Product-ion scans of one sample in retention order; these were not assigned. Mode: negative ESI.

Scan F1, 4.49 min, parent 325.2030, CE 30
mz = { 59.4463,164.2424,174.1887,197.1192,325.2059 };
intensity = { 78,86,85,100,99 };

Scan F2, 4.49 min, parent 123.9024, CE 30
mz = { 42.1653,60.2918,64.7317,77.8462,94.0305,123.9026 };
intensity = { 9,9,10,9,11,100 };

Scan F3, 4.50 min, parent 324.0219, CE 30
mz = { 99.3842,121.3244,154.9490,226.3981 };
intensity = { 81,100,88,87 };

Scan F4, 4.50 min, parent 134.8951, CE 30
mz = { 92.0258,99.9259,134.8951 };
intensity = { 1,1,100 };

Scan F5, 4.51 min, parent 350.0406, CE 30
mz = { 51.2886,61.9885,74.4922,83.8224,157.7765 };
intensity = { 50,100,56,52,52 };

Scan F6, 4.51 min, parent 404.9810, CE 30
mz = { 58.4208,68.0311,79.5983,84.2489,89.5609,97.7779,104.5466 };
intensity = { 91,89,74,81,88,100,82 };

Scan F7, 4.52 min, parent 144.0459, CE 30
mz = { 99.9261,144.0461 };
intensity = { 100,83 };

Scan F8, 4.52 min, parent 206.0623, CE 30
mz = { 62.2441,79.9576,118.6436 };
intensity = { 14,100,14 };

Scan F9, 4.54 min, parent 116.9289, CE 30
mz = { 73.0298,99.9260,116.9289 };
intensity = { 1,2,100 };

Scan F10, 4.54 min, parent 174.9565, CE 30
mz = { 44.9984,85.0300,86.0333,111.0452,112.0490,118.9664,129.0559,130.0236,130.0597,146.0539,146.9617,155.9478,156.9452,174.9566 };
intensity = { 22,2,3,2,8,9,2,3,7,2,100,3,3,8 };

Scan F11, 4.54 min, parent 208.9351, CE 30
mz = { 69.0848,76.9704,100.0587,191.0567 };
intensity = { 40,82,41,100 };

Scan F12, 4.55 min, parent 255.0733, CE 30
mz = { 91.0202,119.0506,135.0093,149.9770,153.0198,209.0667,211.1729,237.8708 };
intensity = { 8,100,71,8,48,11,11,11 };

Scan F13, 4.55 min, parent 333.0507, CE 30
mz = { 139.9886,154.9480,270.1515,330.0534 };
intensity = { 15,100,16,15 };

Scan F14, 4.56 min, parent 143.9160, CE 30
mz = { 99.9261,100.9264,100.9342,143.9160 };
intensity = { 100,3,4,30 };

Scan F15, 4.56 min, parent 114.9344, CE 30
mz = { 50.0534,64.6962,80.2798,114.9347 };
intensity = { 6,6,7,100 };

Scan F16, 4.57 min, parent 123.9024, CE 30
mz = { 48.9549,94.0306,123.9026 };
intensity = { 9,11,100 };

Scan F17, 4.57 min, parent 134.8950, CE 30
mz = { 92.0258,99.9264,134.8951 };
intensity = { 1,1,100 };

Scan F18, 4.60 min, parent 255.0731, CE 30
mz = { 84.0225,91.0195,98.0244,117.0510,119.0506,120.0542,135.0091,135.9390,136.0126,153.0197 };
intensity = { 10,11,10,9,74,11,100,9,18,23 };

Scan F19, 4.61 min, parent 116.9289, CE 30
mz = { 73.0297,99.9261,116.9289 };
intensity = { 1,2,100 };

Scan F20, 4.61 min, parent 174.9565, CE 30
mz = { 44.9984,59.0143,85.0301,86.0335,112.0493,118.9665,129.0557,130.0238,130.0597,146.9617,155.9474,156.9444,174.9563 };
intensity = { 21,2,3,2,10,9,2,4,9,100,2,3,9 };

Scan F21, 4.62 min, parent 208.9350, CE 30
mz = { 48.4913,53.7860,76.9704,97.8187,101.5809,110.7868,111.5279,127.6348,139.4238,149.5510,167.5461,191.0578 };
intensity = { 44,36,73,40,38,45,40,40,36,43,38,100 };

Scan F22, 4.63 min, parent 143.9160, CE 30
mz = { 99.9261,100.9265,100.9335,143.9161 };
intensity = { 100,3,5,27 };

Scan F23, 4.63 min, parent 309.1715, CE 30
mz = { 62.0312,91.9447,179.1080,219.1753,237.1429,244.9418,246.9568,262.9508,264.9682,269.2208,272.9724,279.9543,280.9546,290.9841,291.1974,291.9867 };
intensity = { 10,13,55,12,13,22,74,59,42,11,43,100,20,50,30,30 };

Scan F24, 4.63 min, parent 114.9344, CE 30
mz = { 64.7997,71.5824,114.9345 };
intensity = { 5,5,100 };

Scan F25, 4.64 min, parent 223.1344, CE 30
mz = { 56.7855,74.5695,104.7406,184.7426,194.5654,223.1332 };
intensity = { 89,81,74,91,76,100 };

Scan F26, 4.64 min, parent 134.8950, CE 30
mz = { 99.9261,134.8951 };
intensity = { 1,100 };

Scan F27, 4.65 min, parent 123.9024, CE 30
mz = { 40.2881,43.6070,52.7067,57.5266,58.0223,62.7275,70.4395,123.9025 };
intensity = { 6,6,6,6,6,6,6,100 };

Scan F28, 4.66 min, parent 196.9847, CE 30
mz = { 65.0724,177.8952,178.8936,196.9832 };
intensity = { 10,26,100,23 };

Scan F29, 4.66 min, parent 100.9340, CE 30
mz = { 55.0189,57.0348,59.0140,73.0298,100.9339 };
intensity = { 1,4,7,20,100 };

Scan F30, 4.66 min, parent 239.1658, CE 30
mz = { 116.9296,154.0723,183.0459,194.9064,239.1678 };
intensity = { 47,40,45,100,74 };

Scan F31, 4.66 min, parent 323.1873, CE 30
mz = { 72.0046,250.0493 };
intensity = { 92,100 };

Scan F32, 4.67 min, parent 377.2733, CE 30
mz = { 85.1440,116.0358,262.2283 };
intensity = { 97,100,84 };

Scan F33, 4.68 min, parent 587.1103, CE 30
mz = { 67.9797,303.0470,317.1293,363.0641,383.0705,403.0755,427.0537 };
intensity = { 52,55,55,100,71,55,61 };

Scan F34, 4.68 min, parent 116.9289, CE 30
mz = { 73.0297,99.9260,116.9289 };
intensity = { 1,2,100 };

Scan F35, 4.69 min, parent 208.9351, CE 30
mz = { 76.9706,126.8282,191.0571 };
intensity = { 73,52,100 };

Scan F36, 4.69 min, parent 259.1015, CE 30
mz = { 133.1511,166.9571,198.0766,250.7361,259.1019 };
intensity = { 5,5,5,6,100 };

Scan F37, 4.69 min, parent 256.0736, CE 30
mz = { 98.0255,243.3233 };
intensity = { 100,73 };

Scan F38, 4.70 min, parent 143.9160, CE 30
mz = { 99.9261,100.9342,143.9161 };
intensity = { 100,7,33 };

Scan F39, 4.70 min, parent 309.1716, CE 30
mz = { 62.9081,162.1054,168.2144,180.1388,209.1559,219.1761,244.9414,246.9565,247.9563,262.9508,263.9540,264.9675,272.9717,279.9530,280.9565,290.9831,291.1972,291.9909,309.1685 };
intensity = { 11,19,12,12,19,34,24,90,21,66,20,39,28,100,15,57,30,22,30 };

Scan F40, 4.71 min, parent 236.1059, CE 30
mz = { 70.2812,78.3180,105.4134,192.1162,218.0965,236.1062 };
intensity = { 8,6,8,18,11,100 };

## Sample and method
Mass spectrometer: Thermo Orbitrap Exploris 120
Strain: isolate CR2
Treatment: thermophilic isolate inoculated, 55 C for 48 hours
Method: negative ion mode
Group: thermophile
Material: sterilized milk culture
This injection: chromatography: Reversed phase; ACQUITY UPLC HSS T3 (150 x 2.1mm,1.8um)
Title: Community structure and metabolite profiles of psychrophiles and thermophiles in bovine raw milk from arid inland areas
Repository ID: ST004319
